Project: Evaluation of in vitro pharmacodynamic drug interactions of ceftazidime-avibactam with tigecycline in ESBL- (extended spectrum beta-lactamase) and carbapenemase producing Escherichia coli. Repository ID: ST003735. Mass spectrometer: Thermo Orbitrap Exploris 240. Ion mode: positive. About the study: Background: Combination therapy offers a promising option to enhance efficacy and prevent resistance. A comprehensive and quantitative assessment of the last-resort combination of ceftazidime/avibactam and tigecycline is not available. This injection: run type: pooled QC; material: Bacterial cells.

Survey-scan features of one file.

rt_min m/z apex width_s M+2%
6.13 102.0548 3.2e6 12 -
6.13 400.1863 1.4e6 5 -
6.13 663.3703 1.2e6 5 -
6.13 316.1976 1.0e6 8 -
6.13 148.0425 9.7e5 8 -
6.13 505.2763 8.5e5 6 -
6.13 226.0821 5.7e5 19 -
6.15 470.2968 2.8e6 7 -
6.15 138.0484 1.8e6 11 -
6.15 183.1491 1.6e6 6 -
6.15 320.1966 1.1e6 7 -
6.15 245.1494 1.0e6 6 -
6.15 197.1283 9.3e5 6 -
6.15 615.3701 9.0e5 4 -
6.15 87.0262 7.7e5 13 -
6.15 218.1207 6.3e5 13 -
6.15 71.5445 6.1e5 5 -
6.15 601.3546 5.5e5 10 -
6.15 158.0678 5.3e5 8 -
6.15 212.1392 5.0e5 13 -
6.16 308.1578 4.4e6 6 -
6.16 287.1732 2.6e6 6 -
6.16 491.2502 2.4e6 7 -
6.16 593.3258 2.4e6 5 -
6.16 211.1440 2.2e6 6 -
6.16 500.3074 1.9e6 7 -
6.16 645.3808 1.6e6 7 -
6.16 511.3233 1.4e6 6 -
6.16 203.1420 1.4e6 3 -
6.16 251.1137 1.3e6 10 -
6.16 609.2997 7.6e5 5 -
6.16 109.0632 7.1e5 13 -
6.16 302.2072 6.9e5 10 -
6.16 481.2055 5.9e5 11 -
6.16 63.4831 5.6e5 4 -
6.16 527.1930 5.4e5 11 -
6.16 403.2550 5.1e5 7 -
6.16 628.3654 5.0e5 9 -
6.18 352.1865 1.3e6 6 -
6.18 527.2819 1.0e6 7 -
6.18 203.1452 6.6e5 9 -
6.19 400.2188 2.4e6 11 -
6.19 157.1334 2.4e6 10 -
6.19 185.1283 9.9e5 9 -
6.21 152.0541 4.9e6 5 -
6.21 443.2496 4.4e6 14 3
6.21 313.1213 1.0e6 7 -
6.21 556.3334 9.3e5 10 -
6.21 465.2317 7.4e5 9 -
6.21 308.1237 6.1e5 6 -
6.22 419.1447 2.1e6 6 -
6.22 457.2653 1.8e6 24 -
6.22 60.0555 1.1e6 4 -
6.24 555.2441 9.7e5 17 -
6.24 588.3594 8.7e5 7 -
6.25 369.2493 7.9e5 9 -
6.25 733.4329 6.9e5 7 -
6.25 412.1836 5.5e5 10 -
6.25 399.2235 5.4e5 13 -
6.27 90.0548 1.2e6 5 -
6.27 599.3754 7.3e5 6 -
6.27 433.2766 5.8e5 6 -
6.27 227.1519 5.7e5 10 -
6.28 209.1283 1.8e6 12 -
6.28 473.2825 8.6e5 5 -
6.28 508.2873 7.8e5 6 -
6.28 674.3859 5.2e5 7 -
6.30 60.0555 3.4e6 6 -
6.30 471.2209 6.4e5 14 -
6.30 452.1902 5.7e5 11 -
6.32 449.2390 5.3e6 12 3
6.32 70.0650 2.7e6 6 -
6.32 145.1082 2.3e6 4 -
6.32 419.2609 1.5e6 9 -
6.32 456.2084 8.8e5 6 -
6.32 436.2164 5.5e5 13 -
6.32 74.0599 5.4e5 5 -
6.33 414.2343 3.6e6 11 -
6.33 585.3597 2.4e6 11 -
6.33 431.2496 8.1e5 7 -
6.33 487.1947 7.5e5 14 -
6.33 683.3711 7.5e5 19 -
6.33 217.1427 7.2e5 10 -
6.35 120.0806 3.6e6 25 -
6.35 441.2339 2.5e6 19 -
6.35 359.1445 1.3e6 6 -
6.35 215.1320 1.0e6 13 -
6.35 90.0547 1.0e6 3 -
6.35 195.0872 8.5e5 4 -
6.35 462.2343 7.8e5 9 -
6.36 226.1297 3.3e6 6 -
6.36 172.0966 2.1e6 8 -
6.36 191.1177 9.4e5 6 -
6.36 238.1201 6.0e5 6 -
6.38 320.1713 4.5e6 6 5
6.38 145.1082 4.3e6 6 -
6.38 491.2497 3.4e6 8 -
6.38 243.1336 2.7e6 19 -
6.38 582.3239 2.7e6 10 -
6.38 130.0497 1.9e6 8 -
